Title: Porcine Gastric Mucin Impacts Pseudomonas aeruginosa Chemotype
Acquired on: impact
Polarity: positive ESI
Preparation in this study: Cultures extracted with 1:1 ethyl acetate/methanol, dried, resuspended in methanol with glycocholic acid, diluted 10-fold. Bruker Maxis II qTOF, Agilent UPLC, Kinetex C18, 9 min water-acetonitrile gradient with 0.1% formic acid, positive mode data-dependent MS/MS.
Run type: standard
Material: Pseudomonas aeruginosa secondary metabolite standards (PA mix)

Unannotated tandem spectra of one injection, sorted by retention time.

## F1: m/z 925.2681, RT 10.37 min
# mass/charge, Height
445.1188, 7
430.0868, 13
429.0891, 32
371.0986, 40
357.0656, 13
356.0705, 39
355.0691, 100
341.0176, 59
283.0483, 12
281.0525, 38
266.9967, 23
223.0639, 23
147.0657, 10
73.0455, 9

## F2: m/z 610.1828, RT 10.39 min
# mass/charge, Height
565.5645, 9
415.0384, 14
400.9846, 15
355.0692, 100
327.3373, 8
310.3098, 15
282.0508, 14
281.0504, 30
267.9991, 8
266.9983, 43
221.0846, 55
149.0428, 11
147.0650, 30
73.0455, 8

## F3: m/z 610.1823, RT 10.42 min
# mass/charge, Height
415.0377, 11
400.9846, 20
357.0678, 28
356.0702, 32
355.0695, 100
283.0475, 9
282.0529, 17
281.0497, 46
267.9994, 11
266.9989, 38
222.0841, 18
221.0835, 49
147.0655, 31
73.0458, 14

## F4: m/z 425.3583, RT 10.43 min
# mass/charge, Height
425.3608, 100
422.2282, 10
380.4174, 10
335.1588, 6
321.2399, 5
280.0929, 5
216.1308, 5
208.0544, 6
190.0249, 6
153.1292, 6
123.1133, 6
121.0990, 9
113.0588, 6
95.0825, 5

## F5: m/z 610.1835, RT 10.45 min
# mass/charge, Height
415.0357, 9
401.9836, 7
400.9837, 16
356.0709, 29
355.0697, 100
326.9658, 8
282.0512, 14
281.0506, 39
268.0000, 10
266.9988, 39
222.0852, 8
221.0840, 48
147.0647, 27
73.0458, 9

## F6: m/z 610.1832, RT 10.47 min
# mass/charge, Height
415.0358, 11
400.9855, 15
357.0678, 20
356.0704, 32
355.0708, 100
326.9655, 6
282.0518, 11
281.0510, 41
267.9992, 10
266.9990, 36
222.0845, 10
221.0838, 52
147.0656, 29
73.0453, 10

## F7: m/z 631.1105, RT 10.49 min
# mass/charge, Height
631.1110, 100
629.5645, 7
629.3762, 11
628.9014, 9
628.4066, 11
570.0312, 5
443.3159, 5
281.0476, 5
264.2695, 12
255.2275, 6
184.1665, 6
147.9973, 5
125.0934, 5
105.0679, 8

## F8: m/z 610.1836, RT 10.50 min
# mass/charge, Height
415.0371, 9
400.9855, 16
357.0678, 18
356.0711, 31
355.0710, 100
326.9674, 6
282.0513, 10
281.0515, 42
267.9992, 10
266.9998, 44
222.0856, 10
221.0844, 49
147.0655, 26
73.0456, 10

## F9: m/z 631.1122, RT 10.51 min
# mass/charge, Height
631.1146, 100
629.5931, 4
629.3753, 7
628.9033, 5
628.5687, 5
628.3383, 3
627.5585, 4
598.3904, 5
408.0792, 3
266.9941, 4
255.2301, 6
210.1445, 3
173.0862, 4
95.0841, 5

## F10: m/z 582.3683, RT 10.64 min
# mass/charge, Height
579.6627, 4
578.6569, 4
539.3198, 9
538.3158, 56
537.3130, 100
467.2335, 56
397.1568, 28
327.0784, 13

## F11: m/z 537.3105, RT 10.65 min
# mass/charge, Height
537.3130, 30
469.2422, 12
467.2318, 27
408.7889, 21
397.1546, 37
363.7902, 22
327.0806, 27
318.7917, 20
311.2932, 16
299.3070, 37
282.2785, 100
281.2964, 26
256.2642, 15
71.0845, 12

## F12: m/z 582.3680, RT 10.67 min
# mass/charge, Height
580.6720, 6
579.6605, 10
578.6562, 13
578.5562, 5
539.3130, 6
538.3157, 49
537.3121, 100
467.2346, 52
397.1573, 48
328.0819, 6
327.0763, 28
299.3096, 12
282.2841, 8
102.1265, 4
